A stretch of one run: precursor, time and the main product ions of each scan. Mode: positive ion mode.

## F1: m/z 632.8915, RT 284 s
70.066;0.23  86.097;0.47  183.149;0.47  211.143;0.36
231.169;0.64  271.108;0.34  301.119;0.22  319.129;0.24
376.215;0.25  398.745;0.37  404.726;0.28  412.743;0.36
413.242;0.22  447.271;0.32  461.268;1.00  461.770;0.63
503.812;0.26  517.810;0.36

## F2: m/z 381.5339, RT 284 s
84.045;0.04  86.097;0.11  91.052;0.05  119.050;0.07
136.075;1.00  137.079;0.08  193.098;0.16  208.115;0.05
253.166;0.06  254.132;0.12  263.141;0.05  271.175;0.05
288.203;0.04  297.041;0.05  301.121;0.12  310.156;0.04
340.691;0.05  375.198;0.10

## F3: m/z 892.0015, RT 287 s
136.075;0.57  169.133;0.19  181.097;0.40  183.148;0.17
197.129;0.25  211.144;0.18  258.107;0.14  275.102;0.17
292.128;1.00  293.131;0.18  342.238;0.49  421.171;0.76
422.173;0.18  617.291;0.13  681.417;0.35  681.918;0.28
730.379;0.22  892.000;0.92

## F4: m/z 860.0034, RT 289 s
169.133;0.43  197.128;0.36  230.113;0.51  231.170;0.27
240.097;0.26  258.108;0.61  437.204;0.29  441.306;0.28
559.329;0.20  567.313;0.21  615.871;0.32  616.371;0.22
730.951;0.47  731.453;0.38  850.497;0.41  850.999;0.38
851.500;0.23  860.003;1.00

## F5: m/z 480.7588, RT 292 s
86.097;0.10  91.055;0.06  136.075;1.00  137.078;0.09
147.043;0.12  167.081;0.06  169.133;0.14  181.097;0.31
197.124;0.06  199.108;0.07  227.102;0.07  275.102;0.05
292.130;0.19  298.174;0.07  397.244;0.08  421.171;0.12
457.731;0.09  458.233;0.06

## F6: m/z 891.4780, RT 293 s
227.102;0.48  230.113;0.32  249.126;0.15  296.197;0.32
326.170;0.36  331.161;0.32  395.265;0.22  397.245;0.15
455.265;0.18  475.222;0.77  476.224;0.19  583.324;0.61
584.327;0.24  626.350;0.35  707.408;0.35  708.407;0.20
725.419;1.00  726.422;0.43

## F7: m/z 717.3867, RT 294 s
169.133;0.22  197.129;0.09  245.113;1.00  246.118;0.11
296.195;0.09  310.138;0.28  342.183;0.18  381.214;0.31
409.208;0.59  410.208;0.13  455.266;0.21  480.284;0.14
508.276;0.40  509.278;0.16  555.331;0.12  583.324;0.52
584.323;0.20  607.345;0.13

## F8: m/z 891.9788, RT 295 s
227.102;0.67  230.113;0.40  249.127;0.18  296.196;0.40
326.170;0.42  331.161;0.38  342.182;0.18  395.265;0.29
455.265;0.21  475.222;0.87  476.224;0.21  496.311;0.20
583.324;0.78  584.326;0.29  626.351;0.40  707.408;0.40
725.417;1.00  726.422;0.43

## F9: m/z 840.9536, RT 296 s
197.128;0.24  199.107;0.25  227.102;0.84  230.112;0.24
296.196;0.44  326.170;0.50  395.266;0.29  409.208;0.21
455.264;0.25  475.221;1.00  476.223;0.25  508.277;0.22
525.303;0.40  583.324;0.85  584.324;0.32  606.360;0.33
624.370;0.87  625.375;0.30

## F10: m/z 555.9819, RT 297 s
86.097;0.43  102.056;0.13  120.080;0.14  136.075;1.00
137.079;0.14  240.098;0.16  251.112;0.15  253.166;0.16
258.109;0.16  269.123;0.42  271.177;0.24  286.150;0.23
288.203;0.32  401.287;0.47  402.290;0.11  432.187;0.13
514.372;0.41  529.349;0.14

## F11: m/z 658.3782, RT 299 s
120.080;0.13  195.113;0.08  197.128;0.09  211.142;0.11
217.133;0.15  245.113;1.00  246.119;0.11  308.198;0.08
342.182;0.22  343.187;0.09  409.245;0.11  427.273;0.12
455.267;0.20  472.295;0.10  537.306;0.09  583.324;0.34
584.323;0.08  638.351;0.09

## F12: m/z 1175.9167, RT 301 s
231.170;0.56  428.287;0.62  441.308;0.94  730.953;1.00
731.454;0.85  815.454;0.46  815.788;0.49  864.479;0.46
864.808;0.50  902.502;0.64  902.840;0.52  1079.920;0.54
1080.255;0.95  1080.589;0.88  1080.925;0.59  1094.669;0.60
1151.696;0.95  1152.695;0.66

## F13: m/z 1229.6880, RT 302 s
231.170;0.54  441.307;0.88  530.294;0.53  643.377;0.65
681.908;0.80  682.411;0.56  730.953;1.00  731.454;0.84
974.204;0.60  1011.895;0.54  1094.676;0.47  1151.622;0.67
1151.693;0.85  1151.950;0.77  1152.285;0.78  1152.621;0.65
1152.695;0.65  1229.686;0.48

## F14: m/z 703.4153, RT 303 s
86.097;0.69  136.075;1.00  169.133;0.26  181.097;0.35
183.151;0.21  197.128;0.31  199.181;0.81  211.144;0.22
227.175;0.74  231.171;0.71  258.107;0.25  292.128;0.77
390.239;0.22  405.213;0.25  421.170;0.45  518.302;0.22
534.258;0.19  647.341;0.47

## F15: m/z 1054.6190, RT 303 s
136.075;0.32  199.179;0.19  211.144;0.13  227.176;0.36
258.109;0.16  292.129;0.42  390.239;0.21  421.172;0.34
428.212;0.15  441.307;0.33  518.298;0.26  534.256;0.15
647.339;0.64  648.342;0.23  939.039;0.14  939.538;0.16
956.546;0.17  1054.619;1.00

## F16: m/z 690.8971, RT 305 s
70.066;0.04  86.096;0.16  129.100;0.07  136.075;1.00
137.077;0.11  193.097;0.09  221.089;0.05  245.119;0.05
249.159;0.62  250.164;0.08  277.153;0.32  278.161;0.06
288.203;0.05  334.175;0.25  401.288;0.05  469.239;0.07
514.339;0.04  642.425;0.11

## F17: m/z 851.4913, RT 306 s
86.097;0.15  169.133;0.56  183.149;0.25  197.128;0.16
211.144;0.31  231.171;0.56  324.228;0.17  338.135;0.51
409.208;0.57  410.209;0.12  437.203;1.00  438.208;0.24
441.307;0.38  550.286;0.37  551.290;0.12  607.310;0.18
630.842;0.15  711.391;0.12

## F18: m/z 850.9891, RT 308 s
86.097;0.19  169.133;0.68  183.149;0.31  197.127;0.16
211.144;0.34  231.170;0.60  324.228;0.18  338.134;0.62
409.208;0.61  410.211;0.17  437.202;1.00  438.205;0.25
441.307;0.43  550.287;0.37  551.288;0.12  607.306;0.14
630.840;0.13  711.394;0.13

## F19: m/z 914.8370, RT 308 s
199.107;0.20  226.119;0.22  227.102;0.67  249.126;0.21
326.171;0.47  340.161;0.38  342.181;0.23  453.245;0.53
455.265;0.31  475.222;0.96  476.225;0.24  583.323;1.00
584.325;0.39  635.351;0.23  638.348;0.35  653.361;0.76
654.361;0.30  809.420;0.18

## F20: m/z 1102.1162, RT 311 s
199.108;0.07  227.103;0.35  249.126;0.07  326.171;0.35
342.181;0.08  455.266;0.11  475.222;1.00  476.226;0.23
477.223;0.08  583.324;0.40  584.326;0.13  603.280;0.09
751.435;0.12  809.421;0.06  1046.624;0.11  1057.539;0.39
1058.542;0.24  1059.542;0.08

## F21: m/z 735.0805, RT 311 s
120.082;0.21  150.058;0.35  199.107;0.26  211.143;0.23
217.133;0.18  227.103;0.63  245.127;0.23  249.127;0.29
326.171;0.25  342.182;0.40  424.747;0.17  427.270;0.19
455.265;0.45  472.294;0.21  475.222;0.30  583.323;1.00
584.328;0.37  638.348;0.18

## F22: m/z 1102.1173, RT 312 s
199.108;0.08  227.103;0.32  249.127;0.08  326.171;0.34
327.175;0.07  342.181;0.09  455.264;0.11  475.222;1.00
476.225;0.23  477.222;0.08  583.325;0.37  584.328;0.13
603.281;0.10  751.436;0.11  1046.621;0.10  1057.538;0.40
1058.541;0.21  1059.543;0.10

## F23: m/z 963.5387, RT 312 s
120.080;0.37  136.075;0.78  169.134;0.45  183.151;0.39
197.129;0.62  211.144;0.37  227.103;0.58  231.171;1.00
292.127;0.41  299.207;0.54  326.170;0.44  441.309;0.40
475.220;0.56  583.322;0.84  730.954;0.34  871.953;0.36
928.496;0.48  929.003;0.47

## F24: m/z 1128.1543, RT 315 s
233.164;0.17  261.160;0.49  292.129;0.12  374.245;0.43
375.247;0.11  405.214;0.11  421.172;0.14  441.308;0.26
509.313;0.10  534.257;0.09  537.307;0.14  665.366;0.16
794.409;0.44  795.412;0.19  1012.573;0.09  1013.073;0.11
1103.614;0.10  1128.155;1.00

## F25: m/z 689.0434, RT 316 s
86.097;0.09  136.076;0.29  142.087;0.15  187.107;1.00
188.110;0.11  215.102;0.11  271.177;0.07  288.202;0.12
359.699;0.08  401.288;0.15  469.741;0.12  470.239;0.14
483.737;0.08  514.371;0.15  617.343;0.14  617.677;0.19
618.013;0.13  642.430;0.20

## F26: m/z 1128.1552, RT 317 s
211.144;0.14  233.165;0.26  258.109;0.16  261.160;0.78
292.129;0.24  374.244;0.64  375.248;0.15  405.214;0.19
421.172;0.24  441.307;0.44  509.311;0.15  534.254;0.15
537.306;0.21  665.366;0.25  794.410;0.60  795.409;0.23
1013.070;0.13  1128.156;1.00

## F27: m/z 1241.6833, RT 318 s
441.307;1.00  649.324;0.67  730.953;0.88  731.454;0.65
734.374;0.68  734.879;0.58  807.908;0.67  808.408;0.55
864.451;0.87  864.955;0.67  920.992;0.57  921.494;0.78
1131.076;0.82  1131.577;0.96  1132.079;0.62  1151.693;0.88
1152.694;0.58  1241.686;0.90

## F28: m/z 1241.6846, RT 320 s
245.113;0.60  441.306;1.00  649.326;0.66  730.952;0.79
731.453;0.73  734.376;0.56  734.874;0.48  807.907;0.63
864.451;0.82  864.950;0.73  920.990;0.56  921.494;0.49
1131.073;0.67  1131.573;0.73  1132.076;0.61  1151.690;0.78
1152.691;0.53  1241.687;0.58

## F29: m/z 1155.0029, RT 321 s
120.080;1.00  136.075;0.62  169.134;0.49  231.170;0.71
395.230;0.54  441.307;0.53  730.954;0.72  731.456;0.50
942.490;0.68  942.823;0.69  943.160;0.83  943.495;0.46
1074.235;0.58  1074.562;0.59  1094.669;0.49  1117.911;0.53
1118.247;0.59  1151.691;0.70

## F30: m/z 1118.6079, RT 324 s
197.131;0.27  199.109;0.23  227.103;0.55  249.126;0.23
326.170;0.40  340.160;0.22  453.246;0.24  455.262;0.41
475.221;1.00  476.227;0.32  583.325;0.73  584.327;0.45
638.352;0.30  728.395;0.29  891.457;0.33  1033.616;0.21
1057.544;0.29  1058.546;0.27

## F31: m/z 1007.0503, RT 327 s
201.123;0.28  227.102;0.52  249.128;0.22  300.191;0.45
326.171;0.41  340.161;0.43  342.180;0.20  453.245;0.22
455.264;0.26  463.257;0.23  475.222;1.00  476.227;0.24
583.324;0.85  584.327;0.25  638.348;0.32  809.419;0.20
908.488;0.21  933.539;0.20

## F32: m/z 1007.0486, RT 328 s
199.108;0.21  201.123;0.29  226.118;0.20  227.102;0.67
249.126;0.30  300.192;0.59  326.170;0.46  340.162;0.46
342.180;0.25  453.246;0.28  455.266;0.31  463.256;0.22
475.222;1.00  476.226;0.22  583.323;0.98  584.327;0.34
638.351;0.43  933.541;0.21

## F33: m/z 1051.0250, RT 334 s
86.097;0.12  120.081;0.54  136.074;0.21  169.133;0.17
183.149;0.13  187.144;1.00  197.129;0.14  211.144;0.20
215.140;0.37  226.122;0.14  231.170;0.21  278.149;0.14
296.159;0.14  395.226;0.18  421.174;0.16  526.270;0.15
730.949;0.17  731.459;0.14

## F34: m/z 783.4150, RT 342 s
85.028;0.02  129.056;0.02  129.099;0.01  136.075;0.01
161.134;0.02  215.187;0.01  271.243;0.01  335.066;0.01
400.194;0.01  507.264;0.03  637.358;0.02  638.358;0.01
653.316;0.01  654.324;0.01  780.405;0.01  780.903;0.01
781.396;0.01  783.413;1.00

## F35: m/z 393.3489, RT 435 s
307.311;0.19  308.315;0.05  393.348;1.00

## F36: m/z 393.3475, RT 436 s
149.011;0.02  307.311;0.29  308.316;0.06  393.347;1.00

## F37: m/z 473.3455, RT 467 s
470.326;0.11  471.329;0.05  473.343;1.00

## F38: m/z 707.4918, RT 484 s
707.491;1.00

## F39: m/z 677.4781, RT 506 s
677.370;0.03  677.479;1.00

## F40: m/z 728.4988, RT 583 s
157.103;0.04  621.411;0.04  728.500;1.00

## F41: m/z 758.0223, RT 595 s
447.295;0.06  505.332;0.04  755.460;0.05  756.421;0.03
756.461;0.05  756.508;0.06  758.021;1.00

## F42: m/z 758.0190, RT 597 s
505.336;0.03  563.379;0.04  621.424;0.04  755.457;0.04
756.461;0.03  756.509;0.09  758.020;1.00

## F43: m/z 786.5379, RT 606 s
184.074;0.04  186.121;0.03  389.251;0.03  447.291;0.02
505.334;0.03  563.374;0.02  679.464;0.04  786.541;1.00

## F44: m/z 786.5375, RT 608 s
117.092;0.03  184.073;0.03  389.250;0.04  447.294;0.04
505.336;0.04  561.356;0.02  621.422;0.04  622.433;0.03
679.449;0.02  786.538;1.00

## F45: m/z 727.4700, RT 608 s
533.331;0.04  704.483;0.03  704.977;0.05  727.471;1.00

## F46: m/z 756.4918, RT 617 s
87.045;0.06  229.143;0.03  284.811;0.03  417.242;0.03
475.294;0.03  533.336;0.03  591.368;0.05  649.416;0.03
733.498;0.07  733.992;0.03  734.496;0.03  734.988;0.03
756.493;1.00

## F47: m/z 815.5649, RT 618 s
117.091;0.04  157.102;0.02  215.147;0.02  337.109;0.03
389.253;0.05  447.286;0.03  563.381;0.05  621.424;0.02
679.465;0.03  737.503;0.02  815.558;1.00

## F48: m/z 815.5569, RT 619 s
117.090;0.03  157.103;0.02  175.133;0.03  186.121;0.02
190.907;0.02  337.104;0.04  389.249;0.04  447.295;0.04
505.336;0.02  563.379;0.02  621.416;0.02  679.464;0.02
795.545;0.03  815.561;1.00

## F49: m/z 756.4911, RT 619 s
533.331;0.04  649.413;0.05  756.490;1.00

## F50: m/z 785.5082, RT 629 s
87.045;0.04  184.073;0.05  190.903;0.03  203.126;0.03
359.211;0.02  475.280;0.03  533.330;0.05  591.369;0.04
707.446;0.03  762.503;0.04  763.010;0.05  763.504;0.03
785.513;1.00

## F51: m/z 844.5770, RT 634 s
117.092;0.01  157.104;0.02  175.135;0.02  186.123;0.01
215.146;0.02  389.247;0.02  447.289;0.02  505.335;0.03
563.379;0.02  621.417;0.05  679.435;0.02  680.465;0.02
737.504;0.02  738.511;0.02  844.581;1.00

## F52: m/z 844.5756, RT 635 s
157.098;0.02  157.123;0.03  186.118;0.03  447.289;0.03
563.378;0.02  679.457;0.03  844.580;1.00

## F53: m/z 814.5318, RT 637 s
87.045;0.03  417.241;0.03  475.293;0.04  533.332;0.03
591.367;0.04  649.414;0.04  765.496;0.02  812.565;0.03
814.532;1.00

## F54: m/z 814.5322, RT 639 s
417.242;0.03  475.292;0.03  533.327;0.03  591.373;0.04
649.418;0.03  791.528;0.04  814.533;1.00

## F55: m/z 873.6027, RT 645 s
117.092;0.05  157.105;0.03  190.903;0.02  233.175;0.02
447.288;0.03  505.335;0.04  563.377;0.05  564.376;0.02
621.416;0.03  679.438;0.02  680.466;0.02  737.511;0.02
843.567;0.02  873.603;1.00

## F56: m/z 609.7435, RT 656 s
608.723;0.13  609.081;0.11  609.412;1.00  609.744;0.75
610.078;0.63

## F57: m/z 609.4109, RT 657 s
313.201;0.04  389.253;0.04  409.268;0.04  505.332;0.04
609.411;1.00

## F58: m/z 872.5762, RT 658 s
81.032;0.02  87.044;0.03  190.903;0.02  203.129;0.02
417.250;0.04  475.286;0.04  533.330;0.05  591.374;0.05
649.415;0.03  707.453;0.04  765.495;0.03  870.105;0.02
870.600;0.02  872.576;1.00

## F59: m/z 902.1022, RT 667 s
87.044;0.03  157.122;0.02  200.119;0.02  417.239;0.03
475.287;0.05  533.324;0.03  534.333;0.02  591.372;0.04
649.408;0.03  707.451;0.03  765.496;0.04  823.546;0.02
878.596;0.02  882.584;0.02  899.126;0.03  899.616;0.02
900.125;0.03  902.098;1.00

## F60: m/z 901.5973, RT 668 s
99.081;0.04  157.121;0.02  200.120;0.02  229.143;0.02
359.194;0.02  417.247;0.02  475.292;0.04  533.329;0.03
534.346;0.02  591.371;0.05  649.409;0.04  707.455;0.02
708.463;0.02  823.530;0.02  824.534;0.02  899.108;0.02
899.632;0.02  901.598;1.00

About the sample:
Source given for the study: food fermentation metagenome
MS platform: maXis
Preparation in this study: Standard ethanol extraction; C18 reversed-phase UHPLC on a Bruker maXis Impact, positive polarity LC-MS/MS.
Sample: material: jack cheese; food category: Cheese_cow_soft_not_bloomy; extract: ethanol; method: C18 RP-UHPLC, positive, maXis Impact
Title: GFOP - Food - Plate7 cheese
